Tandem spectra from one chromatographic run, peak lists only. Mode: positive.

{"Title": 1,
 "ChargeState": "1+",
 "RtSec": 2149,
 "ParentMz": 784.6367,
 "mass": [184.0732,207.9978,305.1297,312.3257,361.1922,417.2549,473.3174],
 "relInt": [30,16,5,33,100,100,28]}

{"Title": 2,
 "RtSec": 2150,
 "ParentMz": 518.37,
 "mass": [305.1299,361.1926,417.2551,432.3393,473.3172],
 "relInt": [5,100,83,13,23]}

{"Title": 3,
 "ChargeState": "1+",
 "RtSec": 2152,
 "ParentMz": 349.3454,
 "mass": [83.1134,95.1261,97.1360,111.9946,121.8725,125.1618,135.1582,138.1069,151.1765,163.1787,166.1707,168.2185,180.1275,182.1486,192.1979,194.1410,196.2229,210.1769,221.1768,224.2667,234.1816,235.2563,238.1801,239.0290,252.2883,266.2534,276.2919,290.1871,292.2460,293.3279,294.3506,305.3702,332.2989,333.3509],
 "relInt": [12,7,9,32,6,15,7,6,12,10,8,17,6,6,12,9,16,10,9,20,8,6,28,8,15,27,5,9,10,11,12,8,100,36]}

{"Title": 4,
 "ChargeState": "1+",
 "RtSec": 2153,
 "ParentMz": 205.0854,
 "mass": [93.0342,121.1008,135.1164,149.1326,159.1156,175.9624,182.0118,205.0871],
 "relInt": [28,78,70,100,38,34,34,81]}

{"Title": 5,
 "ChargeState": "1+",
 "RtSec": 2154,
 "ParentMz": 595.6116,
 "mass": [227.2007,255.2318,298.3102],
 "relInt": [14,15,100]}

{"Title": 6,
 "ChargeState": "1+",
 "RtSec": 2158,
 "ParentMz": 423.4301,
 "mass": [99.0756,109.0698,123.0676,137.1275,140.1125,151.0797,155.1279,157.1239,279.2910,284.2863,349.3771,350.3631,367.2910,377.4006,387.3252,405.3737,406.3493],
 "relInt": [69,4,16,8,59,6,36,5,4,6,6,15,41,14,11,100,20]}

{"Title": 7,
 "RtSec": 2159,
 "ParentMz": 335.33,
 "mass": [95.1090,107.0997,109.0986,111.1507,123.1512,125.1351,139.1178,163.1760,167.1025,177.1485,191.1794,195.1952,233.2560,247.2706,251.3056,279.2740,291.2997,317.3400,335.3342],
 "relInt": [8,6,17,7,21,16,5,6,27,8,27,5,14,4,4,4,8,100,15]}

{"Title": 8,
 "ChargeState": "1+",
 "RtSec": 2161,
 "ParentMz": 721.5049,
 "mass": [181.0992,255.0628,277.2480,283.3446,321.2305,363.3615,395.4608,443.3748,458.5212,475.3402,476.8039,533.5199,535.6149,543.7225,545.5377,561.4479,581.5967,589.6164,601.7871,604.6571,606.7105,609.5361,646.7040,647.5641,658.5638,661.6582,662.6763,663.6546,664.5547,665.4357,675.6898,686.4476,689.5683,702.7358,703.5827,704.5999],
 "relInt": [9,7,7,7,9,9,8,7,8,9,8,14,7,7,16,8,8,8,13,7,10,9,8,24,12,30,16,46,10,15,7,22,8,27,100,39]}

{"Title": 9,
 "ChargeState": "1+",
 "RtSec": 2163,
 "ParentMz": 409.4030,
 "mass": [95.0852,97.1008,99.0801,107.0854,109.1010,111.1166,113.0959,121.1013,123.1167,125.1324,127.1116,135.1172,137.1324,139.0755,139.1116,139.1476,141.1275,149.1324,151.1480,155.1434,163.1480,165.1637,177.1638,179.1796,183.1741,191.1793,193.1950,197.1895,205.1951,207.2112,225.2215,323.3296,349.3452,353.2480,391.3946,409.4071],
 "relInt": [54,68,12,7,100,69,6,11,99,33,12,11,63,6,7,6,10,18,59,8,18,32,11,11,9,20,11,6,12,6,6,6,6,8,17,25]}

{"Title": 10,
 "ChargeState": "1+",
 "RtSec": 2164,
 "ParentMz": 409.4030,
 "mass": [95.0820,109.0927,111.0744,123.1171,125.1174,137.1132,151.1273,165.1461,179.1139,191.1893,193.1738,207.1444,225.2193,233.2842,267.3220,349.4243,353.2885,373.3781,391.3745],
 "relInt": [6,13,7,16,10,9,18,11,6,5,12,7,5,5,4,5,6,18,100]}

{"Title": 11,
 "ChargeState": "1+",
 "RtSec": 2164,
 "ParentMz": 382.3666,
 "mass": [95.0850,97.1008,99.0437,109.1009,114.0910,282.3152,284.3308,308.3315,312.3257,322.3463,323.3305,340.3569,352.3573,354.3725,364.3578],
 "relInt": [6,5,7,4,8,45,34,5,14,17,100,8,5,14,15]}

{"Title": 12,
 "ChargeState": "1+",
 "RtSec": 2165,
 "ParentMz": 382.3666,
 "mass": [268.2292,282.3272,284.3344,308.3759,323.3691,324.3192,326.9692,336.3416,337.3430,340.3610,352.4225,354.3893,364.3816,365.3071,382.3698],
 "relInt": [5,19,38,6,36,16,25,5,5,8,6,100,80,12,22]}

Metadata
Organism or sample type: Homo sapiens
Acquired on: LTQ Orbitrap Velos
Treatment: icMERS-CoV infection
Extract: MPLEx chloroform phase (lipids)
Material: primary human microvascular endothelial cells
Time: 48 h
Method: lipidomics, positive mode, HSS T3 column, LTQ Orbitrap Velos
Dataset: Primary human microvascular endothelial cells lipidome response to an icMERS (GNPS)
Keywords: omics, lipidomics, MERS-CoV
MassIVE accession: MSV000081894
